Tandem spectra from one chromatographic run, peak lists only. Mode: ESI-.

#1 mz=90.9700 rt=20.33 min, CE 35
      Mass          I
   50.0024          9
   59.9659          1
   64.0181          2
   74.9895         12
   90.9701        100

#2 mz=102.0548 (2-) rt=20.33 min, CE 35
      Mass          I
   50.6041         24
   51.8481         23
   59.6475         23
   61.0492         21
   66.7152         21
   67.0925         23
   69.5572         21
   70.4017         24
   72.4953         23
   73.0282        100
   75.7477         23
   79.3591         20
   87.6237         22
   95.5395         21
   96.4462         23
  100.5506         19
  102.0547         92
  127.0671         28
  188.1726         24

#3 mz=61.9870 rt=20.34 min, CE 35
      Mass          I
   60.9919          1
   61.9871        100
   61.9952         44

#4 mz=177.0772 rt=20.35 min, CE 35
      Mass          I
   61.9870          7
   65.0133          8
   65.9972          8
   67.0289          6
   76.9900         10
   81.0444         11
   82.0397         14
   91.0288          7
  106.0398         14
  108.0554          9
  118.0398          7
  120.0555          6
  134.0350          6
  135.0552          9
  135.0665          6
  136.0505         13
  136.9389        100
  136.9783         11
  137.9396          6
  150.0664         23
  150.9582         12
  177.0774         21

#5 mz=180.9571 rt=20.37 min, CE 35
      Mass          I
   74.9925        100
  140.9645         43
  158.9752         14
  180.9573          5

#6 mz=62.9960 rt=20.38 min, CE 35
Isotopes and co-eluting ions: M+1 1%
      Mass          I
   62.9961        100

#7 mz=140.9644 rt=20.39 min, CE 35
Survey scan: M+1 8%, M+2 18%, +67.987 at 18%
      Mass          I
   63.9612          5
   74.9925        100

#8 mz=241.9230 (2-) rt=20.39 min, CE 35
      Mass          I
   61.8714         10
   74.9925         78
   75.9933         10
   76.9900         12
  175.9742         17
  202.9536         12
  203.4543         17
  203.5542         10
  215.9432         39
  215.9535         11
  216.4429         16
  221.7130         25
  228.9043         15
  228.9326         74
  228.9437         17
  229.4332         31
  237.9369         10
  237.9500         15
  241.9228        100
  250.9382         14
  330.9142         10
  356.8942         10

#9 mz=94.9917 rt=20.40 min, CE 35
      Mass          I
   76.9688        100
   94.9918         81

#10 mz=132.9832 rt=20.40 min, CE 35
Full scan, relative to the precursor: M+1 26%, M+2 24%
      Mass          I
   64.0180          1
   65.0133          3
   67.0290          1
   68.0322          1
   74.9896          1
   74.9925          9
   81.0446          1
   82.0398          1
   91.0289          4
   92.0242          1
   92.0322          1
   93.0001          4
  105.0446          1
  106.0398          4
  132.9832        100

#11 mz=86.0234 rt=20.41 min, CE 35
      Mass          I
   54.9296          3
   59.0126          5
   72.8918          6
   73.0283          4
   86.0234        100

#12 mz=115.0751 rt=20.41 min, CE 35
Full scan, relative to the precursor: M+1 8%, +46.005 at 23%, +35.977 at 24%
      Mass          I
   50.9439          4
   51.9662          3
   59.0126          6
   71.0125          5
   71.0489         18
   73.0394         27
   74.9925         51
   79.1010          4
   97.9298          5
  115.0752        100

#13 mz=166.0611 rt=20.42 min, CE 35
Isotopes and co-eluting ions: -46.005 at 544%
      Mass          I
   65.0132          4
   74.9925          7
   79.9561        100
   80.9638          6
   81.0446          8
   82.0399         15
   95.0239          5
   97.0395         18
  109.0395          8
  123.0554          9
  124.0506         18
  125.0346          9
  139.0503          9

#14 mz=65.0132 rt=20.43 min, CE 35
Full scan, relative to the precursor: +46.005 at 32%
      Mass          I
   64.0054          2
   65.0132        100

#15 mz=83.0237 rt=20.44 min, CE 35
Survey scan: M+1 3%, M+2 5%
      Mass          I
   65.0133          2
   65.9973          1
   83.0238        100

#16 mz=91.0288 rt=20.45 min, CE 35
      Mass          I
   50.0024         24
   59.9660          3
   64.0055          2
   64.0180          4
   65.0133          2
   74.9895         25
   75.9612          2
   91.0289        100

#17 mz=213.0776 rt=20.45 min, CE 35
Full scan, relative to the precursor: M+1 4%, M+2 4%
      Mass          I
   63.9612         10
   64.9690         21
   65.9685          2
   92.0493          3
   93.0527          3
  136.0428          2
  137.0466          1
  141.0006          3
  142.0042          5
  146.0967          1
  147.0999          7
  148.1123          2
  149.1156         12
  156.0115          2
  157.0152          2
  213.0780        100

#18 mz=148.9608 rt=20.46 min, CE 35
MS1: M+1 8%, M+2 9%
      Mass          I
   74.9925         58
  106.0397          4
  148.9608        100

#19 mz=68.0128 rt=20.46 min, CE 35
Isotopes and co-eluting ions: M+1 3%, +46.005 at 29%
      Mass          I
   50.0024         38
   65.9973          3
   68.0129        100

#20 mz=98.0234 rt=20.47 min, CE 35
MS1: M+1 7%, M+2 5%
      Mass          I
   66.0085          3
   70.0285          4
   79.9191          2
   98.0235        100

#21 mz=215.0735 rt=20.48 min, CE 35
      Mass          I
   65.9570         11
   66.9648         21
   74.9925          4
   92.0493          3
   93.0527          3
  132.9830          3
  138.0387          3
  139.0417          2
  142.9963          4
  143.9996          5
  144.0081          4
  147.0998          8
  148.9608         22
  149.1154         13
  158.0074          2
  159.0104          2
  171.0191          1
  172.0031          1
  174.9404          5
  188.9532          2
  192.9509          4
  215.0735        100

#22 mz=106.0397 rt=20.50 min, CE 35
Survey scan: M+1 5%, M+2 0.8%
      Mass          I
   64.0180         11
   65.0132         15
  106.0398        100

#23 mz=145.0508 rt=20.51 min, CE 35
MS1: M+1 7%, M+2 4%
      Mass          I
   65.0133          9
   77.0132         12
  105.0319          6
  118.0399        100
  145.0509         45

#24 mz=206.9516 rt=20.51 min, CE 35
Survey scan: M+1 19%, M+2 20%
      Mass          I
   74.9925          2
  132.9833          7
  206.9518        100

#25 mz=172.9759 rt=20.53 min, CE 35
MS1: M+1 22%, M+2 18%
      Mass          I
   65.0133          7
   74.9925         46
   90.9701         11
   91.0288          4
  119.0239          6
  132.0556         11
  132.9832        100
  146.0348          9
  154.9473          4
  154.9587         27
  172.9759         86

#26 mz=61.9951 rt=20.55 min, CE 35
      Mass          I
   60.9919          1
   61.9871        100
   61.9952         45

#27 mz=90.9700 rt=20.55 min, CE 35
      Mass          I
   50.0024         12
   50.0713          1
   59.9661          1
   62.9646          1
   64.0055          1
   64.0181          3
   65.0133          2
   66.9592          1
   74.9895         12
   75.9611          1
   90.9701        100

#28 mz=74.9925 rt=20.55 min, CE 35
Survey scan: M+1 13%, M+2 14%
      Mass          I
   74.9925        100

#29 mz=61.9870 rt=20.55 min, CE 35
      Mass          I
   60.9919          1
   61.9871        100
   61.9952         43

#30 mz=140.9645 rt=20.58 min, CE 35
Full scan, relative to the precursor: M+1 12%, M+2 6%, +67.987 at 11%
      Mass          I
   63.9612          5
   74.9925        100

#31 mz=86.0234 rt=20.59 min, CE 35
      Mass          I
   63.0229          4
   78.9137          4
   86.0235        100

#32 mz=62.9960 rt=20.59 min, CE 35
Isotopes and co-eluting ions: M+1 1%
      Mass          I
   60.9918          1
   62.9961        100

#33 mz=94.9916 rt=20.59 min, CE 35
      Mass          I
   76.9688        100
   94.9917         85

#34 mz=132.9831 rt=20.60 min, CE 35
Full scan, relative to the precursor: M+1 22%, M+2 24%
      Mass          I
   64.0180          1
   65.0132          3
   67.0288          1
   74.9925          8
   82.0397          1
   91.0290          3
   92.0240          1
   92.0322          1
   93.0000          4
  105.0446          1
  106.0397          3
  132.9832        100

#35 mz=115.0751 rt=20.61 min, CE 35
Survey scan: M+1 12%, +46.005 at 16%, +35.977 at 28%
      Mass          I
   59.0126          7
   63.9022          3
   71.0126          6
   71.0489         16
   73.0395         26
   74.9925         47
   89.0131          8
   97.0282          5
  115.0752        100

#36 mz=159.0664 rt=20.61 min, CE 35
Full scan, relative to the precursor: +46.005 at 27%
      Mass          I
   65.0133         50
   74.9925         56
   76.9901         13
   78.9176        100
   89.0133         10
   90.0083          7
   91.0289         16
   93.0527          9
  106.0399         88
  115.0753          6
  116.0242          9
  118.0398         25
  118.9407          8
  119.0476         20
  132.0190          6
  132.0556         48
  132.9831          5
  133.0397          5
  133.0506          7
  140.9643          6
  144.0430          5
  159.0667         71

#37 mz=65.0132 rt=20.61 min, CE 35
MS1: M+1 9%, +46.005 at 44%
      Mass          I
   64.0054          2
   64.9690          1
   65.0132        100

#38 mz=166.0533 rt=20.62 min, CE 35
      Mass          I
   65.0132          4
   67.0288          3
   74.9924          3
   79.9561         50
   80.9639          6
   81.0445          6
   82.0398          8
   83.0237          2
   97.0394          8
  109.0394          3
  121.0397          2
  123.0553          5
  123.0665          3
  124.0505         16
  124.0871          2
  125.0344          3
  139.0503          3
  166.0535        100

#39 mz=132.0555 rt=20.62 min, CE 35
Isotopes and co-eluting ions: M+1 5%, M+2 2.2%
      Mass          I
   64.0180          5
   65.0133         13
   67.0289         68
   74.9926         13
   81.0445         21
   91.0289        100
  105.0446         33
  106.0401          4
  132.0556         92

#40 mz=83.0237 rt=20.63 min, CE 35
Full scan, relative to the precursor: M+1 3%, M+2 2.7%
      Mass          I
   65.0133          2
   65.9973          1
   68.0003          1
   83.0238        100

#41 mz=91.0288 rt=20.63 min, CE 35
      Mass          I
   50.0024         19
   59.9661          2
   62.9122          2
   64.0180          4
   65.0132          2
   74.9895         23
   88.9342          2
   91.0289        100

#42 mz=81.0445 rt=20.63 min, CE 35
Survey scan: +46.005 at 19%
      Mass          I
   64.0180          5
   65.0132         18
   78.9578          1
   81.0445        100

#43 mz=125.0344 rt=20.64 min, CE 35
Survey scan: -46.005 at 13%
      Mass          I
   65.9973         59
   67.0289         99
   68.0128         20
   81.0445         25
   82.9715         20
   87.0388         22
   95.1297         22
  110.0477         29
  125.0343        100

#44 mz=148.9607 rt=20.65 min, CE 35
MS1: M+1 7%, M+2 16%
      Mass          I
   74.9925         61
  106.0399          5
  148.9609        100

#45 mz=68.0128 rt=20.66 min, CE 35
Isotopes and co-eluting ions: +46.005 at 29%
      Mass          I
   50.0024         36
   65.9973          3
   68.0129        100

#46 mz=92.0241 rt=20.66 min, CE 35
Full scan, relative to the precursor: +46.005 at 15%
      Mass          I
   50.0024          7
   65.0133        100
   92.0241         60

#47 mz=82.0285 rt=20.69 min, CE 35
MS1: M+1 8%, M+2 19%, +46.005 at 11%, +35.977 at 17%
      Mass          I
   55.0177          2
   64.0180          6
   65.9973         10
   66.0085          5
   82.0286        100

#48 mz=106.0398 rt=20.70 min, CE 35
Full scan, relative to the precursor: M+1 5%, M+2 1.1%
      Mass          I
   64.0180         12
   65.0133         16
  106.0399        100

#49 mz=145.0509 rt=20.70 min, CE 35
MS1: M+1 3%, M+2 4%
      Mass          I
   65.0134          5
   77.0133         10
  118.0399        100
  145.0509         45

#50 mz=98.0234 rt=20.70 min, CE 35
      Mass          I
   66.0085          4
   69.0335          2
   70.0285          3
   78.8994          1
   80.0129          2
   80.0241          4
   95.9786          2
   98.0235        100

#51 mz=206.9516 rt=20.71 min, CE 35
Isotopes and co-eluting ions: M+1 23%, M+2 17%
      Mass          I
   74.9926          3
  126.9036          1
  132.9833          7
  138.0661          1
  206.9518        100

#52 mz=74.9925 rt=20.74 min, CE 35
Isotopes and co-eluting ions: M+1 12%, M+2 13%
      Mass          I
   59.9661          1
   74.9926        100

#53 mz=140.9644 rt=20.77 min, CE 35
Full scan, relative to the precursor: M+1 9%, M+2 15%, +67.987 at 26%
      Mass          I
   63.9611          4
   74.9925        100

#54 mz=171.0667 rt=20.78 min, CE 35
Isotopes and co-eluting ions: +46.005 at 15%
      Mass          I
   65.0133          6
   74.9926         49
   90.9701         11
   91.0289          4
  119.0239          5
  132.0557         10
  132.9832        100
  146.0350          9
  154.9474          5
  154.9588         28

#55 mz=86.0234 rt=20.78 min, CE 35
      Mass          I
   51.7543          4
   59.0995          4
   61.4417          4
   61.4791          4
   65.5445          5
   68.0272          4
   68.2719          4
   69.5542          4
   70.4736          4
   70.6371          4
   72.5417          5
   72.5997          4
   75.7987          5
   75.8016          4
   86.0235        100

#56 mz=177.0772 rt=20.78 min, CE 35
      Mass          I
   65.0132         14
   65.9973          9
   76.9901          8
   81.0444         12
   82.0397         18
   92.0240          7
  106.0399         21
  108.0552         13
  120.0556          7
  124.0506          9
  134.0350         11
  134.0712          9
  135.0551         14
  135.0663         10
  136.0503         13
  136.9390        100
  136.9781          8
  137.0584          7
  150.0297          9
  150.0664         28
  150.9583         19
  177.0774         29

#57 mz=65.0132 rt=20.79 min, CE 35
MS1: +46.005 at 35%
      Mass          I
   64.0054          2
   65.0133        100

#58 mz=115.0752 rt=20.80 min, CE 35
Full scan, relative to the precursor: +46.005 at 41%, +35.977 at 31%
      Mass          I
   64.0180          5
   71.0126          7
   71.0490         20
   73.0395         24
   74.0232          5
   74.9925         56
   89.0132          5
   92.1272          4
  102.0818          5
  115.0753        100

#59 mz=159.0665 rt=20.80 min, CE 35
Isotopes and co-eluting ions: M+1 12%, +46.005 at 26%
      Mass          I
   65.0133         52
   74.9926         68
   76.9901         14
   78.9177         96
   89.0133          9
   90.0085         11
   90.9701          6
   91.0290         10
   93.0528         11
  106.0399        100
  116.0242          9
  118.0400         30
  118.9408          7
  119.0477         21
  132.0191          8
  132.0556         60
  132.9834          6
  133.0396          5
  133.0507          6
  140.9645          7
  144.0432          6
  159.0667         71

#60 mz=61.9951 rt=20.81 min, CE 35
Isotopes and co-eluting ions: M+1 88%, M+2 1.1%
      Mass          I
   60.9919          1
   61.9871        100
   61.9952         46

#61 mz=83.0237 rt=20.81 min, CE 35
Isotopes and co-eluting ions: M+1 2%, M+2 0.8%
      Mass          I
   65.0133          1
   68.0003          1
   83.0238        100

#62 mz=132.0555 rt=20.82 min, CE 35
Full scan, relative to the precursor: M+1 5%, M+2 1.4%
      Mass          I
   64.0180          7
   65.0132         16
   67.0289         68
   74.9925          9
   77.0132          4
   81.0445         19
   91.0289        100
  105.0445         30
  132.0556         82

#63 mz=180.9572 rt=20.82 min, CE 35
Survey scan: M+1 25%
      Mass          I
   74.9925        100
  140.9645         45
  158.9753         17

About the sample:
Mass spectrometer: Q Exactive
Study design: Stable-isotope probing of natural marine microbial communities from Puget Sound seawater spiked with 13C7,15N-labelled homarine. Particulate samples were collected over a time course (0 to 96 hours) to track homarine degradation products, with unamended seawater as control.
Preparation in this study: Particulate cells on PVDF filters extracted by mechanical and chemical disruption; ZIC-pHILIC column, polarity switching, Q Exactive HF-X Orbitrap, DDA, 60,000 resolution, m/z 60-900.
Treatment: 13C7,15N-labelled homarine
Dose: 90 nM
Setting: Puget Sound seawater, 8 m depth, summer
Method: HILIC negative mode DDA
Material: marine particulate matter on filter
Latitude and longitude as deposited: 48.15 N, 123.01 W
Time: 48 hours
Dataset: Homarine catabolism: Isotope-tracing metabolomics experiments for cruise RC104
